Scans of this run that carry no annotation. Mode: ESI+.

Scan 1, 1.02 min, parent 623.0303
140.0090 <251>
200.0560 <330>
224.9805 <229>
308.1714 <218>
329.1645 <313>
331.9508 <330>
338.1105 <346>
340.0065 <257>
347.2024 <358>
353.9650 <257>
357.0908 <363>
371.9709 <335>
372.9644 <246>
388.0587 <341>
393.8992 <341>
401.3867 <251>
410.9288 <413>
413.9762 <246>
421.5008 <257>
433.9733 <274>
444.0815 <307>
455.9849 <212>
456.0617 <341>
475.9991 <642>
477.9850 <201>
494.0057 <374>
500.1347 <240>
505.8991 <263>
527.1533 <296>
540.0090 <486>
558.0330 <581>
558.1182 <246>
588.3360 <263>
600.7825 <268>
602.1426 <257>
623.0257 <1000>

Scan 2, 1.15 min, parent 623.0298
125.9912 <225>
145.9965 <280>
158.9935 <245>
186.9676 <400>
194.9689 <240>
258.9499 <185>
265.1731 <205>
269.9527 <215>
291.9339 <220>
331.9580 <230>
337.8839 <235>
339.2225 <180>
341.2391 <235>
351.9521 <195>
374.9517 <255>
381.0074 <205>
391.9606 <185>
413.9858 <225>
415.9810 <210>
425.2390 <205>
436.7480 <190>
455.9725 <240>
471.9119 <185>
475.9867 <200>
477.9848 <445>
484.0888 <220>
494.7349 <200>
504.1524 <180>
513.1227 <190>
518.7938 <160>
528.3223 <180>
534.8852 <180>
540.0020 <460>
540.9938 <175>
604.2076 <160>
623.0356 <1000>

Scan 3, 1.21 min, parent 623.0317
125.9890 <765>
136.0577 <482>
184.0113 <494>
272.9953 <494>
286.9568 <588>
288.9942 <553>
289.9547 <517>
290.0020 <482>
290.9303 <576>
320.9576 <600>
329.9655 <470>
331.9544 <671>
341.2369 <671>
356.7002 <647>
373.9632 <470>
373.9978 <576>
384.9129 <682>
395.9533 <1000>
400.8652 <459>
407.8561 <541>
415.9689 <671>
417.3444 <541>
455.9743 <517>
473.4634 <729>
476.0019 <517>
477.9931 <576>
503.1130 <529>
519.3327 <729>
536.1364 <565>
540.0068 <917>
540.9985 <459>
543.0300 <553>
556.1335 <482>
582.4877 <506>
583.0923 <435>
585.0042 <470>

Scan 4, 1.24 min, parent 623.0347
145.0183 <429>
158.0076 <273>
191.9582 <336>
206.9635 <224>
210.9720 <336>
227.0215 <360>
276.8383 <348>
286.1460 <323>
289.9447 <304>
290.9339 <242>
292.1285 <317>
307.9901 <273>
332.9513 <348>
353.9614 <323>
366.9087 <217>
373.9634 <404>
376.9445 <217>
415.9570 <230>
415.9975 <304>
430.8611 <329>
433.3982 <379>
442.8887 <242>
473.5459 <224>
475.9912 <298>
477.9865 <572>
479.2250 <441>
480.8277 <385>
488.9646 <311>
501.7010 <248>
540.0039 <441>
558.0144 <317>
559.1944 <342>
591.3680 <311>
594.6596 <292>
620.9050 <224>
623.0352 <1000>

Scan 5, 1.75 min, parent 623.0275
185.0104 <506>
204.9750 <385>
289.9580 <714>
291.9313 <571>
311.9410 <440>
329.9655 <494>
331.9436 <703>
351.9558 <462>
374.0439 <692>
386.8731 <539>
400.9846 <703>
415.9644 <539>
418.8320 <275>
425.1160 <517>
440.3904 <396>
455.9938 <418>
456.9876 <451>
457.9867 <352>
464.8140 <363>
475.9840 <539>
476.0491 <627>
477.9909 <594>
478.9724 <440>
493.9968 <769>
496.0151 <385>
504.7909 <440>
540.0236 <1000>
540.9985 <594>
558.0000 <758>
560.7228 <308>
571.7198 <451>
583.2603 <330>
619.9589 <473>
623.0286 <714>

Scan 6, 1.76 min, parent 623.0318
227.9299 <343>
245.9297 <352>
247.9883 <438>
298.1454 <438>
300.1291 <314>
304.9869 <533>
308.8768 <371>
321.0825 <495>
327.2488 <419>
339.2081 <448>
340.8098 <410>
351.9560 <371>
352.9449 <476>
369.9649 <381>
371.0438 <638>
391.9844 <581>
394.0848 <657>
416.9508 <333>
426.7736 <352>
427.7926 <400>
475.9954 <410>
477.9836 <1000>
478.0394 <324>
478.3594 <591>
478.9813 <448>
479.9955 <371>
483.1056 <410>
486.7693 <505>
490.7243 <667>
519.9991 <352>
540.0084 <438>
541.0181 <533>
550.8681 <305>
558.0386 <314>
605.4252 <448>
623.0345 <562>

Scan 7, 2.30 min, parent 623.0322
125.9867 <391>
191.8148 <534>
229.9689 <459>
249.1005 <288>
289.9439 <192>
314.8299 <349>
324.2564 <240>
331.7551 <233>
332.2368 <439>
332.9292 <308>
340.0979 <233>
353.0043 <349>
364.2100 <342>
393.9543 <363>
417.0438 <253>
420.0653 <178>
424.8495 <267>
426.7321 <370>
435.8800 <178>
455.9851 <301>
466.7399 <219>
475.9838 <178>
477.3682 <308>
477.9938 <445>
516.8395 <370>
517.1152 <267>
523.0036 <301>
530.6731 <301>
540.0056 <863>
558.0240 <253>
559.0246 <253>
587.6464 <363>
593.8788 <253>
602.0107 <308>
603.8508 <260>
623.0303 <1000>

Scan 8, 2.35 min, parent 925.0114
247.9383 <26>
250.9112 <24>
277.2188 <40>
301.1563 <19>
434.4997 <26>
532.7454 <20>
611.8986 <27>
634.6658 <29>
677.9920 <13>
723.7896 <20>
758.7098 <29>
764.2443 <17>
796.1119 <31>
821.3282 <27>
849.8790 <17>
883.7623 <19>
917.1276 <25>
917.1818 <17>
918.5790 <36>
919.6757 <20>
921.4246 <31>
921.7747 <20>
922.0093 <1000>
922.2697 <28>
922.3904 <27>
922.6780 <25>
922.7889 <24>
923.0092 <199>
923.1918 <14>
923.2388 <19>
925.0129 <20>

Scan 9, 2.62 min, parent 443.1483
99.0583 <90>
134.9170 <92>
136.0623 <80>
143.0120 <68>
143.0810 <103>
145.0613 <82>
152.0554 <88>
184.0033 <80>
189.0921 <90>
231.1038 <133>
233.0701 <1000>
234.0704 <290>
234.1264 <92>
242.0485 <68>
268.0227 <72>
279.0153 <97>
284.1353 <97>
284.1688 <65>
288.1567 <87>
295.2043 <77>
305.0631 <97>
310.1426 <95>
315.1475 <90>
322.2231 <63>
332.0848 <72>
344.2087 <72>
350.7709 <93>
357.1283 <92>
359.2426 <100>
363.9864 <102>
403.1848 <93>
405.1189 <78>
410.2038 <73>
413.2652 <68>
421.8640 <77>
440.8285 <73>

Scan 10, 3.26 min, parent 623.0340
156.0845 <609>
158.9710 <632>
169.1230 <586>
171.0699 <517>
185.0889 <712>
213.0877 <712>
247.0094 <678>
270.1488 <667>
270.9105 <701>
278.9656 <621>
279.1483 <770>
286.1695 <621>
289.0078 <598>
306.9340 <770>
308.9431 <712>
345.0835 <632>
351.9559 <598>
353.6921 <655>
368.0403 <563>
382.9967 <781>
393.9725 <678>
394.9455 <621>
399.6722 <839>
414.9561 <540>
415.9609 <643>
419.0599 <712>
428.8498 <540>
443.1187 <598>
460.0395 <827>
475.9933 <552>
500.7218 <621>
517.7712 <609>
540.0059 <874>
558.0167 <1000>
593.1819 <724>
602.0160 <574>

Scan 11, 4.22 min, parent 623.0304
129.0915 <667>
143.0836 <548>
151.0962 <677>
152.0605 <473>
225.1030 <505>
227.0936 <559>
228.1432 <516>
266.1941 <505>
298.9081 <473>
302.9079 <591>
322.9054 <473>
332.2229 <484>
336.0016 <484>
358.0422 <548>
370.8221 <1000>
385.1474 <645>
393.9751 <473>
397.8586 <838>
415.9816 <570>
440.2241 <495>
458.0426 <806>
459.7203 <495>
465.9123 <462>
467.7935 <548>
477.0000 <473>
501.9151 <580>
531.0312 <817>
539.9955 <473>
540.1442 <624>
558.0200 <795>
559.0350 <538>
566.7125 <538>
582.9203 <527>
602.7923 <484>
621.2670 <473>
623.0361 <613>

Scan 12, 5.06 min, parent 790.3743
128.0533 <37>
133.1404 <34>
164.0433 <26>
172.0431 <93>
173.0463 <39>
178.1960 <31>
191.0284 <30>
263.3217 <24>
273.1793 <31>
274.7519 <26>
280.9245 <26>
282.1118 <41>
310.1461 <27>
311.7936 <39>
320.2459 <24>
321.1643 <32>
322.1339 <36>
323.1837 <27>
324.1492 <26>
325.0682 <1000>
326.0679 <182>
327.0633 <129>
328.0703 <63>
328.3130 <26>
329.0815 <31>
412.2874 <35>
412.3202 <27>
430.3026 <32>
431.2901 <32>
448.3080 <32>
468.3133 <26>
488.3015 <69>
488.7447 <26>
490.3148 <41>
561.2549 <25>
660.1295 <31>

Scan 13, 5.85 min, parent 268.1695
90.9042 <124>
95.0886 <135>
104.0457 <128>
105.0660 <138>
123.0764 <128>
130.0654 <161>
144.0455 <121>
145.0500 <277>
146.0324 <184>
155.0569 <145>
158.0598 <210>
159.0696 <702>
160.0752 <142>
165.1627 <114>
168.0843 <161>
172.0749 <261>
173.0811 <161>
177.0435 <138>
182.1151 <187>
183.0652 <499>
184.0739 <380>
185.0863 <231>
192.8844 <128>
194.9050 <140>
196.0758 <490>
197.0808 <291>
197.1034 <156>
198.0910 <114>
199.0966 <177>
210.0906 <1000>
211.0963 <482>
224.1086 <114>
225.1159 <128>
239.9069 <124>
254.0503 <119>
268.1687 <261>

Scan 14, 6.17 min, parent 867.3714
221.0030 <17>
222.8775 <15>
285.2825 <16>
322.7837 <18>
327.1733 <17>
330.9232 <21>
342.0108 <15>
398.3540 <16>
422.0275 <17>
437.2019 <62>
450.0961 <15>
453.0445 <19>
453.1673 <1000>
453.2324 <53>
453.3788 <18>
454.1709 <343>
454.2317 <32>
455.0425 <17>
455.0861 <21>
455.1684 <194>
455.4975 <17>
456.1701 <36>
456.2359 <18>
456.9410 <15>
457.1747 <17>
473.7145 <16>
546.9189 <19>
555.7869 <28>
561.1044 <22>
563.1356 <17>
567.0197 <16>
603.5143 <24>
605.5572 <31>
797.3910 <21>
826.0917 <19>
849.3109 <20>

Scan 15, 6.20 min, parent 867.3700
164.9201 <36>
266.7841 <45>
297.3219 <49>
341.1067 <40>
374.6782 <37>
377.0019 <47>
381.8456 <37>
383.2025 <44>
407.1255 <40>
437.2013 <83>
451.9234 <46>
453.1656 <1000>
453.3401 <34>
453.9286 <34>
454.1698 <265>
454.3183 <41>
455.1717 <310>
456.1731 <34>
537.0385 <39>
539.1780 <40>
565.6897 <33>
567.1657 <31>
570.1377 <44>
584.6288 <40>
593.0845 <32>
609.1227 <37>
610.9343 <31>
643.6501 <32>
681.9555 <34>
688.9030 <32>
693.0517 <40>
711.2282 <34>
717.2417 <40>
721.0958 <42>
753.1943 <44>
842.9035 <34>

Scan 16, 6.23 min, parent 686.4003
72.0023 <85>
135.0023 <56>
159.0685 <90>
205.0886 <51>
221.0913 <52>
235.1644 <68>
245.0853 <55>
270.1841 <275>
270.2431 <62>
271.1863 <120>
272.2001 <1000>
272.2460 <59>
273.2047 <125>
274.2016 <56>
284.1819 <73>
311.0776 <47>
321.0427 <55>
337.1933 <73>
365.1663 <56>
388.8652 <53>
392.0979 <50>
399.1314 <54>
435.0128 <55>
437.1922 <114>
437.2502 <50>
448.9449 <60>
490.1645 <70>
507.0481 <50>
515.7416 <71>
524.7594 <66>
527.2576 <53>
575.1939 <56>
601.1424 <49>
627.8675 <48>
683.3187 <75>
684.3224 <49>

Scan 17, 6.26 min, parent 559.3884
119.0870 <78>
158.9083 <70>
162.0534 <51>
172.0697 <64>
205.1544 <71>
211.0729 <55>
231.0555 <53>
270.1830 <104>
270.2173 <52>
271.1912 <60>
272.1999 <1000>
273.2003 <186>
274.2124 <54>
275.1343 <61>
287.1589 <58>
288.1953 <658>
288.2367 <98>
289.1565 <61>
289.1969 <441>
291.1915 <58>
292.1794 <71>
301.1320 <59>
315.1511 <72>
320.1773 <73>
321.1928 <73>
334.1674 <68>
338.8859 <67>
344.0835 <55>
347.1581 <58>
363.0996 <65>
405.1510 <66>
417.1374 <67>
418.9093 <52>
423.2125 <53>
437.1885 <57>
557.3203 <60>

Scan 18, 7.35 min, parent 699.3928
83.0479 <90>
122.0640 <116>
153.1271 <102>
172.1320 <109>
184.0746 <396>
187.1142 <87>
189.1672 <105>
264.1057 <99>
271.1555 <92>
285.9203 <94>
301.1799 <99>
303.1909 <117>
315.1098 <219>
316.1052 <100>
331.2518 <88>
342.2088 <100>
345.1826 <88>
361.2379 <129>
371.2040 <100>
379.0540 <111>
385.2752 <155>
391.2521 <88>
403.2083 <92>
407.2726 <501>
408.2743 <362>
412.8607 <88>
438.2109 <90>
445.3301 <92>
503.2419 <158>
504.2401 <107>
506.7707 <102>
553.3393 <131>
554.3373 <150>
608.1711 <105>
639.8582 <88>
699.3920 <1000>

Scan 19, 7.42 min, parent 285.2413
50.0538 <69>
74.0902 <70>
81.0672 <65>
89.8875 <77>
97.0995 <66>
104.0579 <62>
109.0977 <78>
116.9405 <62>
121.0975 <70>
123.1161 <60>
123.1316 <77>
132.0851 <80>
145.1091 <74>
146.0572 <97>
147.0656 <240>
149.0990 <68>
149.1379 <65>
151.1180 <79>
158.0613 <69>
161.0437 <62>
170.0599 <70>
170.0833 <64>
174.0503 <61>
175.0612 <1000>
176.0668 <87>
186.0556 <436>
187.0581 <155>
188.0693 <440>
188.0999 <65>
200.0674 <87>
201.0796 <78>
202.0853 <69>
221.2245 <70>
228.0948 <66>
240.2322 <72>
282.2218 <78>

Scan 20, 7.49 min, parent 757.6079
117.0547 <90>
144.0624 <69>
169.0275 <58>
171.1485 <80>
184.0731 <551>
185.0736 <61>
204.0940 <72>
219.2337 <59>
230.0959 <86>
249.0941 <83>
280.8781 <73>
297.1922 <61>
305.1295 <64>
316.0766 <61>
360.0157 <62>
378.2657 <59>
388.2847 <63>
390.2982 <1000>
391.2978 <481>
392.2641 <71>
392.3046 <105>
393.2804 <69>
395.2519 <73>
399.2435 <65>
403.1293 <68>
478.2988 <63>
481.2508 <68>
527.3110 <84>
528.3137 <100>
560.5352 <69>
561.2994 <87>
565.2773 <63>
587.1463 <66>
602.3043 <69>
682.5383 <65>
698.4954 <77>

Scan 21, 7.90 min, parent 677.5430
147.0828 <130>
163.0796 <111>
184.0651 <104>
193.1274 <111>
224.0225 <111>
233.0598 <163>
253.1449 <128>
272.7651 <107>
302.1431 <107>
304.2640 <385>
308.1920 <111>
321.2708 <117>
338.2417 <135>
346.1436 <107>
347.2485 <200>
349.2377 <113>
349.2830 <115>
350.2654 <1000>
351.2346 <152>
351.2671 <367>
352.2128 <113>
359.1819 <124>
363.2539 <120>
369.1962 <137>
379.1663 <126>
379.2437 <115>
382.2535 <120>
383.2204 <159>
391.2482 <120>
393.2639 <120>
405.2505 <143>
407.3018 <107>
410.2356 <117>
433.3313 <115>
474.8437 <128>
560.1669 <115>

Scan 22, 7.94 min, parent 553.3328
89.0638 <116>
95.0788 <107>
123.1160 <99>
133.0576 <102>
133.0874 <87>
134.0868 <84>
135.9044 <86>
136.0644 <92>
169.0453 <108>
174.9732 <111>
177.0486 <99>
187.0544 <144>
195.0796 <87>
199.1036 <97>
208.0740 <103>
211.1311 <212>
219.1271 <81>
237.1528 <81>
278.2185 <108>
279.1543 <94>
286.1823 <107>
289.1660 <84>
304.2715 <89>
315.2245 <110>
321.2171 <94>
321.2480 <124>
331.2697 <81>
340.2001 <82>
357.1920 <449>
382.3231 <157>
399.1787 <89>
403.2718 <92>
407.2761 <574>
408.2849 <152>
409.2771 <84>
553.3273 <1000>

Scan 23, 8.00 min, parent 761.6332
98.9859 <47>
184.0722 <1000>
185.0773 <103>
204.0770 <46>
213.1169 <43>
233.1118 <55>
259.0942 <37>
269.1958 <43>
302.1507 <37>
318.2608 <32>
356.0702 <31>
369.1970 <39>
381.2679 <52>
390.2956 <87>
391.2814 <60>
391.3238 <36>
392.2343 <31>
392.3142 <776>
393.2588 <64>
393.3171 <160>
394.2588 <59>
394.3313 <36>
406.1402 <36>
406.2764 <33>
415.2440 <37>
419.1417 <33>
421.3176 <30>
437.2555 <33>
465.1574 <34>
497.2234 <34>
506.2440 <39>
571.1645 <34>
594.0106 <31>
719.5714 <32>
723.4424 <32>
751.6691 <34>

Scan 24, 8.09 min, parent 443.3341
97.0643 <127>
121.0954 <101>
124.0885 <98>
125.0959 <90>
134.9978 <81>
137.0984 <103>
142.9431 <90>
145.1044 <87>
159.0411 <112>
159.0762 <143>
164.9304 <70>
173.1247 <98>
188.9952 <72>
197.1342 <123>
205.0177 <90>
211.1479 <76>
228.0948 <105>
241.2111 <121>
243.0825 <60>
257.1139 <78>
261.1841 <72>
283.3250 <81>
286.0382 <99>
303.2431 <65>
304.8618 <63>
307.9899 <63>
311.2918 <83>
342.2165 <105>
357.2259 <98>
384.1215 <136>
385.2678 <85>
402.1955 <56>
403.8036 <70>
408.1411 <76>
417.4296 <61>
443.3294 <1000>

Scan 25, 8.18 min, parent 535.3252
85.1038 <130>
95.0789 <130>
148.9898 <99>
155.0578 <97>
171.1347 <103>
189.1290 <97>
195.9720 <88>
206.0434 <99>
223.1236 <120>
233.2177 <97>
235.1401 <116>
237.1531 <99>
253.2746 <101>
255.1350 <88>
256.2602 <105>
260.1602 <182>
264.2634 <427>
265.2736 <88>
269.2148 <108>
277.2085 <118>
282.2781 <200>
284.1417 <94>
286.3030 <101>
307.2152 <96>
308.2200 <90>
311.2916 <118>
317.1122 <105>
347.1688 <101>
388.9437 <108>
403.2483 <108>
409.1534 <92>
489.3024 <90>
497.1869 <97>
532.3434 <99>
533.3251 <88>
535.3239 <1000>

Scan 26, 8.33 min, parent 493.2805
110.0547 <265>
111.0496 <312>
119.0871 <296>
125.0915 <392>
127.1161 <339>
135.0418 <328>
135.0718 <270>
140.0679 <302>
155.0036 <302>
155.0308 <296>
155.0630 <286>
210.9777 <275>
212.9659 <249>
213.1603 <259>
253.1073 <302>
279.1881 <317>
280.3052 <312>
312.3310 <328>
319.0554 <249>
327.2164 <286>
334.1238 <328>
349.1833 <344>
357.2914 <317>
361.2801 <254>
372.1704 <249>
387.1704 <275>
413.3227 <1000>
414.3210 <561>
429.1216 <302>
434.2675 <249>
447.3003 <275>
449.2489 <249>
450.2606 <265>
458.3188 <249>
474.3983 <259>
491.2919 <735>

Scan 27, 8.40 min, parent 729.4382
95.0887 <127>
97.1015 <107>
129.0507 <116>
149.1380 <143>
163.1535 <96>
184.0717 <818>
211.0961 <100>
233.1208 <125>
265.2460 <96>
265.2752 <100>
275.2101 <102>
315.1093 <183>
321.1180 <111>
335.2438 <118>
352.2676 <116>
367.1886 <131>
373.2419 <107>
373.2770 <196>
374.2871 <100>
377.2663 <102>
377.2950 <134>
378.3327 <191>
399.1399 <111>
409.1941 <107>
437.3289 <187>
439.3441 <98>
447.2203 <118>
485.2705 <100>
531.2805 <211>
583.3857 <205>
583.5150 <102>
584.4149 <114>
589.5165 <653>
590.5209 <290>
591.5285 <161>
729.4365 <1000>

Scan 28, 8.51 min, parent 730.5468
80.0575 <106>
81.0692 <141>
104.1027 <104>
109.0624 <92>
117.0913 <99>
126.0539 <104>
133.0879 <101>
171.1091 <97>
177.1126 <188>
184.0737 <1000>
185.0737 <158>
226.1899 <94>
265.0181 <108>
295.2798 <95>
306.3286 <120>
327.1916 <120>
340.2346 <127>
346.2036 <94>
351.2704 <97>
363.3216 <113>
369.3461 <97>
373.2682 <139>
376.2820 <97>
403.3210 <106>
405.3021 <108>
407.3069 <181>
427.8711 <137>
430.9976 <95>
509.2674 <108>
528.1037 <94>
589.5170 <592>
589.6235 <120>
590.5255 <339>
590.5653 <182>
685.4029 <94>
728.4683 <109>

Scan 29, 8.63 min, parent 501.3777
78.0111 <69>
120.0630 <75>
126.9413 <85>
131.0842 <85>
137.1310 <54>
139.1049 <69>
161.0806 <75>
184.0725 <69>
185.0726 <61>
187.0356 <61>
191.1465 <55>
199.0311 <65>
199.0927 <61>
202.0938 <97>
209.1309 <51>
222.1184 <65>
228.2300 <58>
233.9987 <85>
264.2708 <79>
269.0716 <79>
273.2088 <62>
286.9500 <58>
291.2253 <66>
293.1382 <63>
321.2533 <59>
327.2271 <74>
337.1973 <79>
347.3172 <67>
419.2307 <71>
427.3608 <52>
439.2315 <55>
459.3319 <57>
465.8773 <51>
475.2297 <77>
487.0279 <50>
501.3746 <1000>

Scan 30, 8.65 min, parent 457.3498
104.1108 <84>
128.9967 <81>
133.1085 <161>
157.0821 <82>
158.9210 <103>
167.0332 <110>
184.0736 <79>
195.1108 <112>
200.2221 <74>
205.1347 <84>
215.0307 <108>
227.1655 <112>
243.9545 <79>
253.2499 <86>
254.1586 <87>
268.0914 <82>
270.1295 <79>
275.1610 <79>
315.1620 <81>
319.1196 <82>
323.2877 <76>
326.3148 <96>
334.2005 <84>
343.2174 <96>
350.3100 <94>
365.3040 <98>
371.1667 <79>
371.2663 <87>
387.2647 <74>
389.2975 <115>
396.2941 <77>
412.3490 <96>
413.3021 <79>
423.1721 <76>
454.2346 <79>
457.3500 <1000>

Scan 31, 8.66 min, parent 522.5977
101.0687 <100>
139.0958 <105>
176.9619 <91>
184.0736 <103>
197.0760 <111>
203.0730 <75>
245.1015 <114>
254.1491 <68>
260.1800 <80>
266.1487 <96>
270.3353 <71>
274.8347 <75>
297.1448 <82>
307.2199 <82>
320.2605 <70>
321.2395 <118>
351.3077 <78>
363.8807 <80>
379.2484 <71>
381.3339 <70>
408.3706 <89>
411.3647 <103>
412.3490 <86>
427.3121 <71>
465.5306 <109>
470.0490 <82>
478.2164 <71>
481.2684 <82>
482.2369 <77>
484.2995 <80>
503.4839 <80>
518.3781 <70>
519.3832 <112>
520.3577 <84>
520.4076 <89>
522.5936 <1000>

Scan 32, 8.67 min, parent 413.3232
91.0521 <261>
98.9771 <117>
107.0907 <177>
121.0997 <149>
125.0713 <149>
132.0028 <122>
151.1472 <127>
172.0173 <141>
184.0720 <168>
185.9035 <173>
189.0033 <144>
201.0156 <127>
209.0962 <117>
211.0842 <132>
215.1380 <161>
225.0696 <144>
240.2733 <185>
252.2759 <117>
264.2668 <182>
267.2680 <149>
296.2363 <117>
298.2720 <117>
300.2389 <141>
313.1988 <134>
321.2422 <115>
329.1677 <122>
349.3127 <120>
356.2968 <201>
361.6537 <132>
380.7859 <115>
392.2121 <130>
410.4772 <132>
411.2065 <158>
411.4816 <156>
411.7306 <130>
413.3206 <1000>

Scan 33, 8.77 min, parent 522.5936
99.0504 <113>
121.1020 <144>
124.0864 <208>
139.1026 <83>
142.0225 <105>
161.0706 <105>
162.9935 <125>
184.0761 <101>
190.1640 <111>
193.0806 <91>
214.9342 <85>
241.1217 <103>
262.1617 <103>
268.2864 <111>
273.9782 <77>
295.1599 <77>
302.1089 <113>
334.2001 <79>
338.3774 <87>
347.2173 <87>
349.9413 <81>
355.1140 <95>
376.0457 <99>
381.3257 <77>
381.3762 <123>
387.3346 <105>
392.8506 <79>
403.2846 <95>
410.2925 <93>
428.3354 <115>
431.0879 <95>
431.3066 <91>
504.2373 <111>
507.1965 <95>
520.5710 <109>
522.6010 <1000>

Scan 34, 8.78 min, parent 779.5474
95.0848 <67>
113.1288 <68>
133.0856 <76>
140.0708 <63>
146.9816 <114>
177.1161 <76>
184.0696 <388>
185.0739 <75>
211.2549 <85>
221.1344 <67>
255.2273 <69>
257.2989 <67>
279.0951 <73>
300.2806 <72>
357.2937 <66>
389.3033 <77>
407.3264 <67>
410.2401 <73>
415.2760 <76>
419.3081 <68>
427.2541 <77>
445.2803 <67>
485.3011 <66>
491.1294 <82>
497.4090 <73>
500.0859 <85>
512.1508 <69>
599.5506 <90>
603.5190 <68>
608.5690 <66>
623.4036 <66>
723.4917 <99>
736.2491 <65>
775.6280 <74>
776.6017 <82>
779.5502 <1000>

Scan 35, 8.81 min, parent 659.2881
71.1030 <129>
109.1040 <106>
111.1127 <130>
139.1475 <136>
149.1310 <101>
248.1735 <147>
256.2513 <112>
260.1546 <104>
260.1899 <123>
280.2577 <104>
285.1756 <114>
290.2736 <129>
305.2410 <134>
315.1906 <106>
319.2123 <97>
320.2751 <199>
321.2292 <140>
323.0630 <97>
324.8017 <114>
338.2502 <102>
357.2757 <186>
358.0765 <101>
364.2643 <102>
372.8962 <99>
422.3102 <102>
511.3560 <101>
517.4196 <110>
520.4935 <197>
521.5223 <102>
527.1820 <125>
583.2602 <119>
626.3914 <108>
638.3228 <106>
639.3113 <125>
656.4081 <119>
659.2851 <1000>

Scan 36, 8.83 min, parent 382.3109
92.0547 <33>
118.0569 <35>
121.1003 <39>
127.0737 <42>
129.0455 <70>
131.0639 <45>
135.0858 <36>
137.1266 <33>
145.0113 <37>
145.0429 <35>
150.0597 <51>
154.1956 <39>
158.0552 <42>
159.0690 <215>
160.0715 <36>
172.0770 <177>
173.0796 <143>
174.9107 <33>
174.9870 <35>
184.0746 <75>
186.0932 <76>
191.0314 <33>
200.1032 <44>
215.1182 <39>
235.1499 <37>
239.1077 <39>
242.1579 <64>
270.1786 <33>
284.1928 <36>
285.1989 <38>
304.1375 <34>
310.2027 <34>
324.3318 <45>
349.3138 <37>
365.2966 <37>
382.3108 <1000>

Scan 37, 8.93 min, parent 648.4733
91.0162 <185>
111.0789 <166>
124.0864 <152>
128.1086 <142>
178.1085 <152>
247.0719 <147>
263.0862 <131>
265.1408 <144>
265.2735 <155>
282.2745 <144>
297.0789 <182>
299.2344 <152>
301.1285 <142>
306.2518 <152>
309.1423 <155>
312.2466 <163>
321.2427 <152>
325.2310 <182>
326.2390 <133>
327.2343 <177>
331.2161 <139>
335.1237 <139>
335.2511 <128>
347.1062 <155>
353.2511 <144>
374.2978 <150>
377.2609 <131>
391.2998 <174>
408.2858 <144>
446.3842 <144>
519.2604 <142>
580.3262 <133>
604.8431 <174>
634.2950 <139>
646.5286 <188>
648.4730 <1000>

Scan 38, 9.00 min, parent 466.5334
109.0976 <209>
133.0006 <145>
135.1249 <215>
141.0884 <238>
147.1083 <161>
151.1425 <215>
171.0777 <151>
172.0489 <170>
177.0702 <193>
182.0832 <164>
184.0721 <357>
187.0166 <154>
192.0188 <167>
199.0311 <145>
214.1278 <151>
224.1197 <177>
229.1469 <164>
237.1503 <206>
244.1748 <164>
254.1647 <161>
254.2851 <203>
255.1671 <167>
258.2180 <154>
270.2468 <232>
315.0171 <174>
317.8600 <209>
339.2447 <203>
350.3729 <158>
359.1259 <170>
363.2626 <164>
379.3178 <183>
385.2680 <167>
389.1717 <158>
421.2969 <180>
462.8962 <154>
466.5351 <1000>

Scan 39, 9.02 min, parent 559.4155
133.0991 <143>
134.0433 <122>
137.0588 <184>
164.0051 <108>
165.1200 <129>
177.1230 <115>
184.0787 <117>
197.0757 <108>
199.1208 <143>
200.0953 <122>
229.1980 <117>
231.1129 <129>
249.1634 <205>
265.2702 <129>
270.2303 <122>
270.3120 <117>
276.1176 <159>
278.3085 <122>
280.1720 <136>
283.0406 <110>
283.2815 <122>
288.1972 <103>
297.9771 <110>
358.0755 <120>
394.3253 <126>
399.2192 <156>
403.2105 <103>
422.3255 <106>
440.8535 <124>
442.3865 <113>
452.3041 <117>
517.3375 <120>
518.3179 <124>
556.3445 <103>
557.4843 <129>
559.4110 <1000>

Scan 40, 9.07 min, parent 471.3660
81.0675 <92>
101.0688 <105>
119.0895 <126>
125.0584 <92>
135.1183 <200>
137.1057 <81>
142.9387 <84>
149.0849 <95>
168.0445 <90>
172.1196 <100>
174.1283 <94>
218.0612 <126>
234.0084 <97>
254.1652 <78>
257.1751 <94>
259.0305 <71>
261.1634 <84>
265.1802 <105>
282.1325 <73>
286.2575 <111>
310.2274 <76>
325.1743 <95>
341.2333 <76>
359.2057 <92>
366.3613 <105>
383.3048 <82>
386.9209 <100>
406.2529 <78>
426.2736 <84>
428.2335 <97>
429.3283 <73>
433.3576 <86>
450.4977 <79>
458.8816 <79>
469.3947 <97>
471.3662 <1000>

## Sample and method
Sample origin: Pseudomonas aeruginosa
Instrument: maXis
Treatment: bicarbonate
Strain: PACF09
Dataset: Bicarbonate and Pseudomonas 3D
Keywords: 3D Microbial culture
MassIVE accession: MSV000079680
